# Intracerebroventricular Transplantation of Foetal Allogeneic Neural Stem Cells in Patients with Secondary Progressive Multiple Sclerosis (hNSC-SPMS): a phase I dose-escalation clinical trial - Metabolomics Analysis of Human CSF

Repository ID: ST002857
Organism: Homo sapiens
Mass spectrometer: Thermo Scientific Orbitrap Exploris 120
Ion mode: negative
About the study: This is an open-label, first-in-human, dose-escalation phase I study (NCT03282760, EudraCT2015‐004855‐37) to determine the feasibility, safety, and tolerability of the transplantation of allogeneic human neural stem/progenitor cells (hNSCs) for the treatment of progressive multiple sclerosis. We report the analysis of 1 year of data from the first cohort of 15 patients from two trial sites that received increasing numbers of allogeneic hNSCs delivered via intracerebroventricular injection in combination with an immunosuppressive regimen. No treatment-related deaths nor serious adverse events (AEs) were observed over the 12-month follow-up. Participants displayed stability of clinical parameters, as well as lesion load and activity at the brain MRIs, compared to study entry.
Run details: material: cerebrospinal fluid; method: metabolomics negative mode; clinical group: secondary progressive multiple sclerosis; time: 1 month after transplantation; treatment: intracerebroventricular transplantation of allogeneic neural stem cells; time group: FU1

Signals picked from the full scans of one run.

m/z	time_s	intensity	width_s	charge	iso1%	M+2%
412.9457	49	1.7e5	2	-	-	-
615.9080	49	1.5e5	1	-	-	-
589.9013	49	1.3e5	2	-	-	-
386.9427	49	1.3e5	3	-	-	-
382.9561	49	8.4e4	1	-	-	-
434.9486	49	1.2e6	6	-	-	-
344.9582	49	5.4e5	3	-	-	-
384.9507	49	3.9e5	2	-	-	-
646.8772	49	3.3e5	2	-	-	-
604.8668	49	2.6e5	2	-	-	-
686.8694	49	2.0e5	5	-	-	-
752.8415	49	1.6e5	1	-	-	-
560.9090	49	1.6e5	1	-	-	-
638.8901	49	1.5e5	2	-	-	-
534.9412	49	1.3e5	1	-	-	-
834.8447	49	1.1e5	1	-	-	-
508.9387	49	9.2e4	1	-	-	-
352.9454	49	1.4e6	3	1	8	-
474.9411	49	8.6e5	2	1	8	-
215.0328	49	8.5e5	1	-	-	-
262.9551	49	5.9e5	3	-	-	-
564.8741	49	4.1e5	2	-	-	-
302.9477	49	3.9e5	3	-	-	-
580.9054	49	3.3e5	5	-	-	-
420.9330	49	3.0e5	2	-	-	-
532.9256	49	2.7e5	3	-	-	-
502.9361	49	2.6e5	2	-	-	-
670.8386	49	2.3e5	2	-	-	-
490.9151	49	2.3e5	2	-	-	-
94.9806	49	2.2e5	10	-	-	-
450.9226	49	2.2e5	3	-	-	-
408.9119	49	2.2e5	2	-	-	-
217.0298	49	2.1e5	1	-	-	-
474.8837	49	1.7e5	2	-	-	-
662.8515	49	1.5e5	1	-	-	-
556.8868	49	1.4e5	2	-	-	-
208.9859	49	1.3e5	1	-	-	-
776.8029	49	1.2e5	2	-	-	-
792.8337	49	1.2e5	2	-	-	-
112.9881	49	9.3e4	3	-	-	-
596.8794	49	9.2e4	2	-	-	-
726.8047	49	7.7e4	1	-	-	-
392.9380	50	8.6e5	2	-	-	-
173.1044	50	4.8e5	5	-	-	-
272.9580	50	4.3e5	3	-	-	-
482.8710	50	3.7e5	2	-	-	-
498.9024	50	3.4e5	3	-	-	-
588.8353	50	3.3e5	2	-	-	-
338.9297	50	2.8e5	2	-	-	-
368.9194	50	2.6e5	3	-	-	-
694.7994	50	1.9e5	2	-	-	-
460.9255	50	1.6e5	2	-	-	-
628.8279	50	1.6e5	2	-	-	-
344.9323	50	1.4e5	3	-	-	-
734.7920	50	1.3e5	2	-	-	-
526.8974	50	1.3e5	2	-	-	-
710.8307	50	1.2e5	2	-	-	-
450.8966	50	1.2e5	2	-	-	-
882.7664	50	1.0e5	1	-	-	-
426.9354	50	1.0e5	3	-	-	-
248.9395	50	9.7e4	2	-	-	-
296.9193	50	9.6e4	2	-	-	-
492.9071	50	9.4e4	2	-	-	-
686.8126	50	9.2e4	2	-	-	-
734.7344	50	8.8e4	1	-	-	-
628.7706	50	8.8e4	2	-	-	-
138.9989	50	8.6e4	4	-	-	-
550.8585	50	8.3e4	1	-	-	-
644.8021	50	8.1e4	1	-	-	-
131.0826	50	7.6e4	3	-	-	-
840.7558	50	7.3e4	1	-	-	-
710.7739	50	7.1e4	1	-	-	-
85.0294	50	7.1e4	2	-	-	-
840.6994	50	6.9e4	2	-	-	-
436.9068	50	6.3e4	2	-	-	-
310.9350	50	1.1e6	2	-	-	-
458.9099	50	5.9e5	2	-	-	-
416.8992	50	5.4e5	2	-	-	-
244.9631	50	4.5e5	2	-	-	-
220.9446	50	4.2e5	4	-	-	-
190.9550	50	3.7e5	3	-	-	-
522.8635	50	2.7e5	2	-	-	-
612.7965	50	2.2e5	2	-	-	-
256.9268	50	1.8e5	2	-	-	-
392.8806	50	1.7e5	3	-	-	-
244.9058	50	1.6e5	3	-	-	-
378.9222	50	1.5e5	2	-	-	-
506.8322	50	1.5e5	2	-	-	-
546.8247	50	1.4e5	2	-	-	-
514.8761	50	1.2e5	3	-	-	-
326.9663	50	1.2e5	2	-	-	-
444.8942	50	1.1e5	2	-	-	-
604.8093	50	1.1e5	2	-	-	-
580.8481	50	1.1e5	3	-	-	-
367.8818	50	8.6e4	2	-	-	-
824.7254	50	8.5e4	1	-	-	-
306.9369	50	8.0e4	3	-	-	-
145.0619	50	7.6e4	7	-	-	-
362.8910	50	6.5e4	2	-	-	-
522.8063	50	6.3e4	2	-	-	-
198.9627	50	6.3e4	4	-	-	-
476.8991	50	6.1e4	2	-	-	-
118.9518	50	6.1e4	4	-	-	-
270.9424	50	1.4e6	3	1	5	3
162.9601	50	1.2e6	3	-	-	-
228.9318	50	9.0e5	3	-	-	-
376.9067	50	6.1e5	3	-	-	-
100.9856	50	5.9e5	12	-	-	-
334.8962	50	3.7e5	2	-	-	-
188.9393	50	3.6e5	4	-	-	-
286.9164	50	3.0e5	4	-	-	-
400.8679	50	3.0e5	2	-	-	-
268.9244	50	2.8e5	3	-	-	-
294.9036	50	2.4e5	2	-	-	-
326.9089	50	2.2e5	3	-	-	-
304.9399	50	2.2e5	4	-	-	-
652.7892	50	1.3e5	2	-	-	-
432.8732	50	1.2e5	2	-	-	-
718.7611	50	1.2e5	2	-	-	-
498.8449	50	1.1e5	2	-	-	-
312.9143	50	9.7e4	3	-	-	-
416.8418	50	8.3e4	2	-	-	-
184.9680	50	7.1e4	4	-	-	-
800.7638	50	6.3e4	1	-	-	-
262.9293	50	3.0e5	4	-	-	-
328.9011	50	1.7e5	3	-	-	-
440.8605	50	1.5e5	2	-	-	-
410.9040	50	1.5e5	2	-	-	-
92.9280	50	1.4e5	9	-	-	-
264.9263	50	1.1e5	3	-	-	-
220.9186	50	1.0e5	3	-	-	-
350.8700	50	9.6e4	3	-	-	-
516.8685	50	8.7e4	2	-	-	-
166.9574	50	6.7e4	4	-	-	-
230.9475	50	6.2e4	2	-	-	-
180.9262	51	2.7e5	4	-	-	-
122.9676	51	2.2e5	4	-	-	-
140.9782	51	1.3e5	4	-	-	-
368.8935	51	1.2e5	3	-	-	-
246.8979	51	1.1e5	3	-	-	-
182.9232	51	8.2e4	4	-	-	-
222.9368	51	3.9e5	5	-	-	-
224.9338	51	1.4e5	4	-	-	-
206.9499	51	1.1e5	4	-	-	-
156.9650	51	1.1e5	5	-	-	-
178.9340	51	1.1e5	5	-	-	-
74.9619	51	1.8e5	8	-	-	-
180.9521	51	6.8e4	5	-	-	-
91.0221	52	1.8e5	29	-	-	-
148.0438	52	6.2e4	2	-	-	-
93.0207	53	1.1e5	3	-	-	-
76.9590	53	7.2e4	8	-	-	-
180.0666	53	9.7e5	1	-	-	-
151.0262	53	3.3e5	1	-	-	-
262.0697	53	1.1e5	1	-	-	-
202.0486	53	7.6e4	1	-	-	-
243.0622	54	7.9e5	1	1	9	-
131.0714	54	3.7e5	1	-	-	-
279.0390	54	2.9e5	1	-	-	-
135.0313	54	1.2e5	1	-	-	-
281.0361	54	8.2e4	1	-	-	-
96.9697	54	1.9e5	38	-	-	-
212.0904	54	2.9e5	2	-	-	-
170.0799	54	1.5e5	2	-	-	-
134.8947	54	6.7e5	14	-	-	-
136.8917	54	2.2e5	12	-	-	-
188.0460	54	8.1e4	2	-	-	-
96.9601	55	1.7e5	12	-	-	-
135.8948	55	6.8e4	14	-	-	-
101.0608	55	1.2e5	66	-	-	-
93.0207	56	1.1e5	2	-	-	-
121.0295	56	7.4e4	16	-	-	-
194.9059	57	3.6e5	10	-	-	-
157.1234	58	1.2e5	29	-	-	-
68.0142	58	1.3e5	8	-	-	-
193.9631	58	1.1e5	28	-	-	-
74.0248	59	1.8e5	3	-	-	-
204.9706	60	1.6e5	4	-	-	-
202.9874	60	1.0e5	6	-	-	-
117.0044	61	6.5e4	8	-	-	-
94.9251	62	1.1e5	19	-	-	-
97.0408	62	7.7e4	16	-	-	-
93.0207	63	1.0e5	5	-	-	-
129.0558	64	4.4e5	9	-	-	-
92.9280	64	1.5e5	7	-	-	-
97.0408	65	8.8e4	9	-	-	-
93.0207	66	9.0e4	1	-	-	-
96.9601	67	1.9e5	6	-	-	-
103.0401	67	2.2e5	20	-	-	-
93.0207	67	1.0e5	2	-	-	-
94.9806	67	1.2e5	10	-	-	-
83.0251	68	4.6e5	54	-	-	-
92.9281	68	1.4e5	35	-	-	-
109.0408	68	7.4e4	26	-	-	-
115.0513	69	1.0e5	22	-	-	-
94.9251	69	9.1e4	33	-	-	-
194.9059	69	1.1e5	30	-	-	-
86.0248	69	1.0e5	21	-	-	-
68.0142	70	1.6e5	41	-	-	-
93.0207	71	1.1e5	3	-	-	-
172.9942	71	7.4e4	4	-	-	-
115.0513	72	1.1e5	12	-	-	-
164.0718	72	8.2e5	14	-	-	-
189.0074	72	1.2e5	11	-	-	-
96.9601	74	1.9e5	7	-	-	-
168.8363	75	8.9e4	32	-	-	-
172.9942	76	1.7e5	6	-	-	-
159.0150	77	4.1e5	30	-	-	-
301.0267	77	1.4e5	28	-	-	-
176.9811	78	9.9e4	33	-	-	-
72.0091	78	6.4e4	58	-	-	-
202.0264	78	7.0e5	12	1	22	3
343.0372	78	1.0e5	29	-	-	-
165.0751	78	8.3e4	14	-	-	-
203.0231	78	9.3e5	37	-	-	-
103.0401	79	2.2e5	4	-	-	-
165.8374	79	7.8e4	18	-	-	-
172.9942	79	1.7e5	3	-	-	-
312.8229	79	7.4e4	59	-	-	-
236.9923	80	2.5e5	31	-	-	-
170.8333	80	1.2e5	9	-	-	-
117.9287	80	1.7e5	49	-	-	-
157.0871	80	1.1e5	34	-	-	-
75.0088	80	2.3e5	16	-	-	-
93.0207	80	1.2e5	7	-	-	-
163.8403	81	7.6e4	19	-	-	-
334.9770	81	6.5e4	35	-	-	-
172.9942	81	1.5e5	3	-	-	-
74.0248	82	2.3e5	31	-	-	-
115.0513	82	1.2e5	4	-	-	-
103.0401	82	2.5e5	4	-	-	-
96.9601	82	1.8e5	10	-	-	-
335.9748	82	9.4e4	35	-	-	-
222.9767	83	7.3e4	28	-	-	-
184.0102	83	6.7e4	34	-	-	-
86.0248	84	1.1e5	29	-	-	-
161.0126	84	6.5e4	21	-	-	-
287.0110	85	7.1e4	18	-	-	-
93.0207	85	1.1e5	6	-	-	-
271.9405	85	7.1e4	51	-	-	-
172.9942	86	1.6e5	3	-	-	-
91.0221	86	1.2e5	5	-	-	-
99.0064	87	1.8e5	5	-	-	-
121.0296	87	6.8e4	24	-	-	-
93.0207	88	1.1e5	4	-	-	-
172.9942	89	1.5e5	4	-	-	-
103.0401	89	2.2e5	8	-	-	-
96.9601	89	1.7e5	2	-	-	-
94.9806	90	1.1e5	17	-	-	-
96.9601	91	1.5e5	3	-	-	-
99.0064	91	1.8e5	4	-	-	-
93.0207	92	1.2e5	4	-	-	-
116.9725	94	1.5e5	4	-	-	-
121.0296	94	6.2e4	7	-	-	-
202.9874	95	3.9e5	15	-	-	-
172.9942	96	1.4e5	4	-	-	-
172.8301	96	6.4e4	32	-	-	-
174.9925	97	2.1e5	51	1	6	-
116.9725	97	1.5e5	7	-	-	-
75.0088	98	1.7e5	3	-	-	-
172.9942	98	1.5e5	3	-	-	-
115.0513	99	1.1e5	26	-	-	-
121.0296	100	6.6e4	4	-	-	-
172.9942	101	1.5e5	2	1	9	-
74.0248	101	2.4e5	14	-	-	-
75.0088	102	2.1e5	6	-	-	-
97.0408	102	9.3e4	34	-	-	-
99.0064	102	1.9e5	6	-	-	-
283.0287	104	4.9e5	12	1	4	4
365.0317	104	7.0e4	6	1	20	-
189.0074	104	2.3e5	35	1	7	-
172.9942	104	1.8e5	4	1	15	-
299.0063	104	2.0e5	9	1	10	-
199.0071	104	7.1e4	1	-	-	-
134.0473	105	2.3e5	2	-	-	-
188.9718	105	1.0e5	10	-	-	-
284.9906	105	1.0e5	8	-	-	-
316.9790	105	9.6e4	14	-	-	-
188.0133	105	8.0e4	35	-	-	-
241.0830	105	1.3e5	1	-	-	-
359.0147	105	1.3e5	15	-	-	-
277.0598	105	9.0e4	1	-	-	-
285.0262	105	7.3e4	10	-	-	-
303.9611	105	7.2e4	15	-	-	-
222.9557	105	7.0e4	12	-	-	-
204.0264	105	6.6e4	36	-	-	-
202.0289	105	3.1e5	25	-	-	-
177.9682	105	2.9e5	46	-	-	-
269.0130	105	2.2e5	12	-	-	-
91.0221	105	1.3e5	16	-	-	-
247.1187	105	9.7e4	1	-	-	-
109.0408	105	7.2e4	10	-	-	-
344.9990	105	7.0e4	8	-	-	-
202.9874	106	7.4e5	12	1	6	-
172.9942	106	2.0e5	4	-	-	-
317.9768	106	1.6e5	11	1	10	-
174.9547	106	1.3e5	33	-	-	-
201.1132	106	9.3e4	2	-	-	-
165.0194	106	7.6e4	1	-	-	-
220.9960	106	7.3e4	11	-	-	-
254.9973	106	7.0e4	8	-	-	-
151.0432	106	1.6e5	2	1	9	-
240.9693	106	6.2e4	22	-	-	-
174.0594	106	2.4e5	1	-	-	-
236.9713	107	7.7e5	49	-	-	-
231.0809	107	7.6e5	1	-	-	-
85.0295	107	1.8e5	1	-	-	-
238.9689	107	1.1e5	46	-	-	-
178.0510	107	8.3e4	1	-	-	-
106.0411	107	8.2e4	6	-	-	-
177.0405	107	6.3e4	5	-	-	-
261.1344	107	2.4e5	1	-	-	-
213.9638	107	2.3e5	1	-	-	-
126.9051	107	1.4e5	18	-	-	-
163.8403	107	8.2e4	4	-	-	-
185.0278	107	7.0e4	1	-	-	-
179.0575	107	6.3e5	1	-	-	-
157.0871	107	4.8e5	2	1	8	-
151.0401	107	9.9e4	1	-	-	-
165.8374	107	9.2e4	5	-	-	-
207.0121	107	2.2e5	1	-	-	-
236.9768	107	1.5e5	47	-	-	-
171.0483	107	9.8e4	2	-	-	-
227.0413	108	3.7e5	1	-	-	-
149.0096	108	2.9e5	1	-	-	-
178.0669	108	2.5e5	1	-	-	-
221.9580	108	2.3e5	46	-	-	-
168.0197	108	2.1e5	1	-	-	-
213.0256	108	1.9e5	1	-	-	-
169.0170	108	1.3e5	1	-	-	-
539.2500	108	1.1e5	1	-	-	-
201.0768	108	9.9e4	1	-	-	-
158.9391	108	9.3e4	11	-	-	-
191.0563	108	7.2e4	3	-	-	-
182.0096	108	6.4e4	1	-	-	-
168.9894	108	9.0e5	1	-	-	-
159.1027	108	4.6e5	1	-	-	-
212.9792	108	3.6e5	1	-	-	-
215.1289	108	2.4e5	1	-	-	-
287.1500	108	1.3e5	1	-	-	-
169.0870	108	1.2e5	2	-	-	-
183.0048	108	1.1e5	1	-	-	-
213.0153	108	8.7e4	1	-	-	-
183.1027	108	4.8e5	1	1	9	-
185.0747	108	2.9e5	1	-	-	-
165.0557	108	1.7e5	1	-	-	-
115.0401	108	1.7e5	27	-	-	-
173.0820	108	1.4e5	1	-	-	-
99.0088	108	1.3e5	1	-	-	-
275.1501	108	1.2e5	1	-	-	-
124.0404	108	6.3e4	25	-	-	-
221.0820	108	1.3e6	1	-	-	-
214.1449	108	4.9e5	1	-	-	-
192.0826	108	2.9e5	1	-	-	-
162.0197	108	1.6e5	2	-	-	-
353.1605	108	1.3e5	1	-	-	-
213.1132	108	8.6e4	3	-	-	-
203.1289	108	7.3e4	1	-	-	-
285.1707	108	6.2e4	3	-	-	-
417.2131	109	2.5e5	1	-	-	-
199.0904	109	1.1e5	1	-	-	-
257.1394	109	9.7e4	2	-	-	-
283.1551	109	6.9e4	4	-	-	-
241.0729	109	6.2e5	1	-	-	-
236.0962	109	5.7e5	1	-	-	-
301.1657	109	5.1e5	1	-	-	-
148.0404	109	2.6e5	2	-	-	-
239.1288	109	1.2e5	2	-	-	-
263.0598	109	1.2e5	4	-	-	-
269.1395	109	9.6e4	2	-	-	-
193.0903	109	6.4e4	2	-	-	-
225.0076	109	1.4e6	1	-	-	-
278.9949	109	3.7e5	1	-	-	-
173.1183	109	3.3e5	3	1	7	-
245.1394	109	2.4e5	1	-	-	-
359.1711	109	1.8e5	1	-	-	-
243.1238	109	9.3e4	5	-	-	-
253.1445	110	8.2e5	1	-	-	-
229.1445	110	7.6e5	1	1	10	-
431.2287	110	6.1e5	1	-	-	-
497.1674	110	5.1e5	1	-	-	-
249.0779	110	4.3e5	1	-	-	-
149.0608	110	3.3e5	1	-	-	-
289.1656	110	9.1e4	2	-	-	-
275.1140	110	8.7e4	2	-	-	-
228.1605	110	8.1e5	1	-	-	-
255.0878	110	5.6e5	1	2	34	-
180.0561	110	4.0e5	1	-	-	-
115.0765	110	3.4e5	3	-	-	-
163.0252	110	2.1e5	1	-	-	-
225.1133	110	1.8e5	2	-	-	-
207.1026	110	1.6e5	2	-	-	-
241.1445	110	1.6e5	4	-	-	-
215.0331	110	1.2e5	2	-	-	-
113.0244	110	8.7e4	9	-	-	-
235.1008	110	7.3e4	3	-	-	-
241.1193	110	2.0e5	1	-	-	-
157.0691	110	1.2e5	3	-	-	-
303.1449	110	1.1e5	2	-	-	-
207.0514	110	1.1e5	1	-	-	-
